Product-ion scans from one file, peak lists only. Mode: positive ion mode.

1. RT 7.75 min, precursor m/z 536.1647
149.0448,14
167.0554,6
239.0957,6
264.2686,5
281.0517,14
299.0616,100
344.9755,5
359.0284,6
415.0369,28
499.7305,5

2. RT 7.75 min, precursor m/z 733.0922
184.0734,100
185.0769,5

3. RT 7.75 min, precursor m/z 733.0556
184.0734,100
185.0769,5

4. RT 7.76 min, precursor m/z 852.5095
86.0963,9
146.9819,50
220.2051,9
231.8358,8
523.1368,9
549.4846,11
571.4708,56
586.7569,9
695.4655,62
754.5375,100

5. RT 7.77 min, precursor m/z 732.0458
184.0734,100

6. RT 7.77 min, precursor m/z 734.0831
184.0735,100
185.0770,16

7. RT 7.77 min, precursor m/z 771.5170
184.0735,100
185.0769,11
195.0031,76
577.5216,10
599.4951,6

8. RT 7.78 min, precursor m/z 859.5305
184.0736,70
283.0191,100
356.6964,5
638.5430,7
658.2175,7
807.0712,7

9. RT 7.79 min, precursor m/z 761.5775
95.0855,5
184.0734,100
185.0770,26
186.0780,18
577.5195,75
761.5755,4

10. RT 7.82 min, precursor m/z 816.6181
184.0733,100
758.5615,9

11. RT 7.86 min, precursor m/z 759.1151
184.0734,100
185.0769,5

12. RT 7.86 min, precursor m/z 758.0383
184.0734,100

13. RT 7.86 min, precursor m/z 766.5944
184.0735,100
577.5200,41
625.5150,5

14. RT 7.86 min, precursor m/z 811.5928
184.0736,100
185.0773,31
186.0779,20
207.9980,16
341.3058,7
627.5380,11

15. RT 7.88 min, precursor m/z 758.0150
184.0734,100

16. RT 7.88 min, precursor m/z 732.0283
184.0733,100

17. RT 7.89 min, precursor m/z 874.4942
81.9622,6
85.8852,6
86.0967,14
146.9824,39
478.2416,10
549.4790,10
571.4665,61
687.6512,8
695.4578,45
754.5365,100

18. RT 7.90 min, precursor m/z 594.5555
56.9470,6
59.0608,100
241.9748,8
248.2493,7
312.1535,10
394.0500,8
442.1204,8
528.4827,9
577.1268,9

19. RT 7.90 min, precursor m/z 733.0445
184.0734,100

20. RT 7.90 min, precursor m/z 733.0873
184.0734,100
185.0768,5

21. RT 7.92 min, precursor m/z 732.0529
184.0735,100

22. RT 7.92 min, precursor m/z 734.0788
184.0735,100
185.0770,17

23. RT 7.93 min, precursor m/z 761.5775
184.0736,100
185.0771,32
186.0780,26
577.5201,18
761.5814,4

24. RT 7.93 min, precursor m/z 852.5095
73.9023,6
86.0966,10
146.9817,52
236.2554,8
279.0060,7
346.7298,7
502.5067,7
571.4700,84
695.4655,75
754.5358,100

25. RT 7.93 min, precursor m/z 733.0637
184.0735,100
185.0770,5

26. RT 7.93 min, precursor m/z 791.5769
184.0735,100
185.0771,11
650.5233,17

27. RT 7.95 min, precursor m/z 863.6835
77.0442,4
184.0736,100
249.0007,5
341.3053,7
562.6671,7
603.5332,40
732.5510,20

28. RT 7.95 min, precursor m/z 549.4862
57.0703,18
58.0111,15
71.0858,15
82.9905,14
83.0857,21
95.0856,17
121.1021,16
201.9041,14
383.1801,16
549.4894,100

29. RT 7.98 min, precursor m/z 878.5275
71.0788,9
146.9821,48
200.9762,11
284.8017,10
527.4758,12
597.4883,70
721.4744,82
780.5540,100
838.3481,11

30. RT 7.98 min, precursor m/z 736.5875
184.0736,100
185.0773,15
186.0783,16

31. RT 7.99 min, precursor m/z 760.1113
184.0734,100
185.0770,15

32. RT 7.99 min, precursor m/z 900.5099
86.0967,6
104.0697,4
105.0330,4
109.9076,4
146.9818,36
541.6525,5
597.4850,58
721.4797,59
780.5515,100
781.5468,7

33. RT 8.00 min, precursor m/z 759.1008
184.0734,100
185.0769,5

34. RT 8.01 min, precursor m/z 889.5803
95.0855,4
184.0736,45
629.5521,100

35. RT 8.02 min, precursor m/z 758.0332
184.0735,100

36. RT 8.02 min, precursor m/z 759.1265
184.0735,100
185.0769,4

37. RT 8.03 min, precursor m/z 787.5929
95.0856,5
184.0734,100
185.0771,35
186.0777,25
603.5353,71
787.5926,4

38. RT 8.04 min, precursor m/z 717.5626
184.0735,100
576.5075,7

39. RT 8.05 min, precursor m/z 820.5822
184.0735,100

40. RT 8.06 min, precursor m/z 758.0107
184.0735,100

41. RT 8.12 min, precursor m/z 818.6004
184.0735,100

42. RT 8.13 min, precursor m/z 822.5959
79.0759,4
122.1138,4
184.0734,100
271.2059,4
287.2419,4
457.8023,5
526.1917,6
684.1354,5

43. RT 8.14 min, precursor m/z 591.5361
81.0698,11
83.0859,11
298.7497,11
381.9605,11
385.2654,11
386.3433,11
516.8352,12
524.2472,13
545.4001,12
591.5305,100

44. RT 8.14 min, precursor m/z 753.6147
184.0735,100

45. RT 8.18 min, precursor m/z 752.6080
184.0735,100

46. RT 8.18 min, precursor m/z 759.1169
184.0735,100
185.0770,4

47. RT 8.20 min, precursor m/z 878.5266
215.0024,25
334.1440,27
375.9852,24
392.3003,29
412.3615,28
597.4818,100
618.5526,27
721.4730,33
780.5541,78

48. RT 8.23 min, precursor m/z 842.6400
184.0734,100
243.8499,4
329.1982,5
596.0141,5
657.5601,6
784.5880,9
799.0727,6

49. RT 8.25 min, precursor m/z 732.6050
184.0735,100

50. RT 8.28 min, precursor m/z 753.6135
184.0735,100

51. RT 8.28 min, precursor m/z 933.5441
286.9901,100
291.9741,4
435.3650,4
522.2094,4
656.5691,14
933.5450,63

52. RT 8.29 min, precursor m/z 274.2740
50.9359,1
123.0045,1
274.2742,100

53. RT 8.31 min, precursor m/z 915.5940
88.8877,10
94.9185,9
168.2157,11
184.0733,23
313.8159,12
504.3816,11
655.5656,100

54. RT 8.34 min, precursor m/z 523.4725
71.0858,14
109.1020,14
215.0571,10
363.0270,11
523.4730,100

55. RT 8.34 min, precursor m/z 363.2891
67.0543,17
81.0698,16
93.0701,21
95.0863,19
107.0860,17
121.1019,23
126.9893,13
165.8895,13
271.2415,29
363.2917,100

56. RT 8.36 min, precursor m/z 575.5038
95.0858,16
107.0768,16
109.9697,15
313.2731,27
332.8831,15
575.5004,100

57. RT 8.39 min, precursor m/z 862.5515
184.0738,78
283.0192,100
284.0229,18
448.7568,8
533.6527,9
580.5414,12
623.1187,10
685.8701,9
824.3436,9
862.5482,13

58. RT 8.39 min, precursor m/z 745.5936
184.0735,100
185.0770,10

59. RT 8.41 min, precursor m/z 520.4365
57.0702,5
177.0547,78
184.0735,100
233.1175,10

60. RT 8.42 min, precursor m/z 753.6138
184.0735,100

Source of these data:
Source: Homo sapiens
Instrument: Thermo Q Exactive Orbitrap
Preparation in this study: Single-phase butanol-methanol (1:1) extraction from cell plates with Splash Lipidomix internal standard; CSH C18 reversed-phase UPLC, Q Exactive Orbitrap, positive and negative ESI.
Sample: strain: LNCaP AI; extract: butanol-methanol (1:1); material: LNCaP AI cells; method: positive polarity, reversed-phase C18; chromatography: Reversed phase; Acquity CSH C18 (100 x 2.1mm, 1.7um)
Data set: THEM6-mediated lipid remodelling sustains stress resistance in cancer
